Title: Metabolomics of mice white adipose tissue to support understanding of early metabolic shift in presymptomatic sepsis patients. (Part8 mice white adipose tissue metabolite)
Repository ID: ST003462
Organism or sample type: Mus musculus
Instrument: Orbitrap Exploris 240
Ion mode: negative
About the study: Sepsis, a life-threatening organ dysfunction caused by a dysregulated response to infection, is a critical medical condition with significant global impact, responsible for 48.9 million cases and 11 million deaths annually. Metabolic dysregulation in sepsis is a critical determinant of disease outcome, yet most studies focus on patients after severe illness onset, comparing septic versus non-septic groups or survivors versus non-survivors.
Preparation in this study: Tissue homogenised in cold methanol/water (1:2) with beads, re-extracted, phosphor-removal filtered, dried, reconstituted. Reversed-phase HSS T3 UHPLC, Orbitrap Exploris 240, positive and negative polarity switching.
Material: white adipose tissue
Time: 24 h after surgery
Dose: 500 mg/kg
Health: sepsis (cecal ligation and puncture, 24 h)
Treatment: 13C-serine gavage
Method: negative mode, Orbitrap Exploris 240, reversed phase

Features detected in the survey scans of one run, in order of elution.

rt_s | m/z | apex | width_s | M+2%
737 | 343.893 | 3.2e4 | 11 | -
737 | 262.888 | 2.9e4 | 11 | -
737 | 679.705 | 2.9e4 | 5 | -
737 | 175.962 | 6.6e4 | 12 | -
737 | 384.874 | 4.2e4 | 12 | -
737 | 186.934 | 4.1e4 | 4 | -
737 | 147.942 | 3.5e4 | 62 | -
737 | 404.954 | 3.1e4 | 9 | -
737 | 173.876 | 3.1e4 | 9 | -
738 | 474.781 | 4.8e4 | 126 | -
738 | 594.838 | 2.9e4 | 8 | -
738 | 561.865 | 2.9e4 | 12 | -
738 | 602.765 | 2.8e4 | 11 | -
739 | 624.754 | 3.6e4 | 16 | -
739 | 262.858 | 3.1e4 | 20 | -
739 | 223.901 | 1.3e5 | 14 | -
739 | 288.936 | 5.0e4 | 140 | -
739 | 309.857 | 4.6e4 | 74 | -
739 | 306.908 | 4.1e4 | 9 | -
739 | 318.798 | 4.1e4 | 84 | -
740 | 102.957 | 3.3e4 | 11 | -
740 | 860.679 | 2.9e4 | 15 | -
740 | 669.749 | 3.6e4 | 43 | -
740 | 325.907 | 3.3e4 | 9 | -
740 | 365.884 | 3.2e4 | 7 | -
740 | 100.953 | 3.1e4 | 9 | -
740 | 350.858 | 2.8e4 | 20 | -
741 | 294.869 | 5.2e4 | 58 | -
741 | 342.824 | 4.6e4 | 9 | -
741 | 426.829 | 4.3e4 | 36 | -
741 | 451.808 | 4.0e4 | 20 | -
741 | 146.884 | 3.9e4 | 41 | -
741 | 276.896 | 3.8e4 | 16 | -
741 | 228.897 | 3.7e4 | 15 | -
741 | 790.696 | 3.6e4 | 36 | -
741 | 131.944 | 3.5e4 | 22 | -
741 | 591.762 | 3.5e4 | 8 | -
741 | 348.839 | 3.2e4 | 20 | -
742 | 233.890 | 4.4e4 | 41 | -
742 | 372.901 | 3.7e4 | 11 | -
742 | 624.707 | 3.7e4 | 7 | -
742 | 462.878 | 6.7e4 | 9 | -
742 | 672.780 | 4.5e4 | 83 | -
742 | 308.864 | 3.9e4 | 27 | -
742 | 214.880 | 3.5e4 | 9 | -
742 | 582.881 | 3.1e4 | 11 | -
742 | 678.796 | 3.0e4 | 22 | -
743 | 102.934 | 8.3e4 | 15 | -
743 | 257.920 | 4.5e4 | 74 | -
743 | 189.940 | 3.4e4 | 16 | -
743 | 541.824 | 3.2e4 | 12 | -
744 | 463.890 | 3.9e4 | 15 | -
744 | 466.160 | 3.7e4 | 4 | -
744 | 519.778 | 3.6e4 | 37 | -
744 | 251.915 | 3.1e4 | 12 | -
744 | 147.935 | 3.0e4 | 20 | -
745 | 464.164 | 1.1e5 | 7 | -
745 | 496.790 | 4.2e4 | 20 | -
745 | 522.776 | 3.6e4 | 26 | -
746 | 474.192 | 9.8e4 | 9 | -
746 | 454.135 | 5.6e4 | 10 | -
746 | 456.132 | 5.1e4 | 5 | -
746 | 165.894 | 4.4e4 | 5 | -
746 | 414.851 | 3.8e4 | 31 | -
746 | 330.899 | 3.3e4 | 13 | -
746 | 86.947 | 2.9e4 | 5 | -
747 | 166.994 | 3.7e4 | 46 | -
747 | 173.876 | 3.2e4 | 3 | -
747 | 452.923 | 2.9e4 | 3 | -
748 | 157.863 | 3.0e4 | 13 | -
748 | 174.961 | 2.8e4 | 10 | -
748 | 212.921 | 7.1e4 | 9 | -
748 | 481.793 | 3.0e4 | 7 | -
749 | 216.870 | 4.2e4 | 51 | -
749 | 539.825 | 3.4e4 | 5 | -
749 | 246.908 | 3.4e4 | 11 | -
750 | 384.874 | 3.9e4 | 13 | -
750 | 178.904 | 3.4e4 | 14 | -
750 | 321.872 | 2.9e4 | 13 | -
750 | 209.919 | 3.7e4 | 4 | -
750 | 588.820 | 2.8e4 | 6 | -
751 | 690.750 | 3.6e4 | 8 | -
751 | 617.767 | 3.5e4 | 16 | -
751 | 365.884 | 3.4e4 | 11 | -
751 | 530.791 | 2.9e4 | 7 | -
752 | 347.841 | 3.1e4 | 11 | -
752 | 532.789 | 2.9e4 | 5 | -
752 | 162.933 | 3.7e4 | 10 | -
752 | 535.807 | 3.2e4 | 15 | -
752 | 394.818 | 3.1e4 | 16 | -
752 | 193.997 | 2.8e4 | 5 | -
753 | 324.835 | 5.4e4 | 97 | -
753 | 191.946 | 3.5e4 | 20 | -
754 | 124.891 | 3.7e4 | 14 | -
754 | 203.074 | 3.5e4 | 7 | -
754 | 271.874 | 3.2e4 | 9 | -
754 | 244.884 | 3.1e4 | 10 | -
754 | 327.831 | 4.8e4 | 66 | -
754 | 452.923 | 4.3e4 | 4 | -
754 | 556.720 | 3.7e4 | 40 | -
